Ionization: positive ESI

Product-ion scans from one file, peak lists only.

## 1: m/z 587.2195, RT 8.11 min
mass_to_charge: 293.1251; h: 100

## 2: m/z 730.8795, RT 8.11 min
mass_to_charge: 730.8859; h: 100

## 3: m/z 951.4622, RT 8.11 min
mass_to_charge: 951.4655; h: 100

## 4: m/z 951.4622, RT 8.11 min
mass_to_charge: 951.4706; h: 100
mass_to_charge: 437.3448; h: 37
mass_to_charge: 455.3546; h: 27
mass_to_charge: 409.3499; h: 24
mass_to_charge: 703.4125; h: 13
mass_to_charge: 685.4016; h: 13
mass_to_charge: 203.1810; h: 9
mass_to_charge: 391.3365; h: 8
mass_to_charge: 189.1639; h: 6
mass_to_charge: 231.0508; h: 5
mass_to_charge: 933.4589; h: 5
mass_to_charge: 667.3873; h: 4
mass_to_charge: 201.1646; h: 4
mass_to_charge: 397.3132; h: 3

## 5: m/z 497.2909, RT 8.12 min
mass_to_charge: 497.2910; h: 100

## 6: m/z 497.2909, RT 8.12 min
mass_to_charge: 497.2913; h: 100
mass_to_charge: 479.2808; h: 64

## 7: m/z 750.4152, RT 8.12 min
mass_to_charge: 750.4160; h: 100
mass_to_charge: 73.0282; h: 13

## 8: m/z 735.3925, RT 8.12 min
mass_to_charge: 735.3987; h: 100

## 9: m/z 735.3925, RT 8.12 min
mass_to_charge: 469.3390; h: 100

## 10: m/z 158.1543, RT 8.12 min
mass_to_charge: 158.1546; h: 100

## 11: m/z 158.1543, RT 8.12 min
mass_to_charge: 158.1553; h: 100
mass_to_charge: 102.0926; h: 22
mass_to_charge: 57.0710; h: 16

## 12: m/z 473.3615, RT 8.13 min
mass_to_charge: 473.3626; h: 100

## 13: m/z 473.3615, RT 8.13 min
mass_to_charge: 409.3470; h: 100

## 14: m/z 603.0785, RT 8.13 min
mass_to_charge: 603.0800; h: 100

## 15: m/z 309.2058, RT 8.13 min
mass_to_charge: 291.1968; h: 100

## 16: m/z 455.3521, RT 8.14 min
mass_to_charge: 455.3536; h: 100

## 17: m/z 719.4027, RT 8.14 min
mass_to_charge: 719.4017; h: 100

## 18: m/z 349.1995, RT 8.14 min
mass_to_charge: 349.1996; h: 100

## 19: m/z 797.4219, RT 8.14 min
mass_to_charge: 797.4290; h: 100
mass_to_charge: 795.4243; h: 73

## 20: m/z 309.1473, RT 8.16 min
mass_to_charge: 309.1476; h: 100

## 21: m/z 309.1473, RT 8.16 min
mass_to_charge: 309.1478; h: 100
mass_to_charge: 291.1950; h: 86
mass_to_charge: 81.0694; h: 50

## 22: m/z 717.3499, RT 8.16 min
mass_to_charge: 717.3510; h: 100

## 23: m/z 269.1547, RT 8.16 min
mass_to_charge: 269.1542; h: 100

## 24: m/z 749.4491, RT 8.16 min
mass_to_charge: 749.4503; h: 100
mass_to_charge: 745.4526; h: 4
mass_to_charge: 746.4544; h: 2

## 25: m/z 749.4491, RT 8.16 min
mass_to_charge: 749.4557; h: 100
mass_to_charge: 453.3342; h: 54

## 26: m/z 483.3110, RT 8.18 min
mass_to_charge: 483.3105; h: 100
mass_to_charge: 465.3002; h: 9

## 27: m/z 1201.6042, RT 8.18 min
mass_to_charge: 1201.6029; h: 100

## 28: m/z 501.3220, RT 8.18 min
mass_to_charge: 501.3214; h: 100

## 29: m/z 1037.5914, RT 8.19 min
mass_to_charge: 1037.5956; h: 100

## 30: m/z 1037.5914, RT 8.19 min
mass_to_charge: 503.3411; h: 100
mass_to_charge: 521.3512; h: 77
mass_to_charge: 383.2462; h: 76
mass_to_charge: 641.4507; h: 49
mass_to_charge: 229.1456; h: 48
mass_to_charge: 527.2922; h: 46
mass_to_charge: 665.3950; h: 45
mass_to_charge: 623.4365; h: 26
mass_to_charge: 349.2402; h: 26
mass_to_charge: 1037.5919; h: 25
mass_to_charge: 659.4570; h: 21
mass_to_charge: 647.3846; h: 20
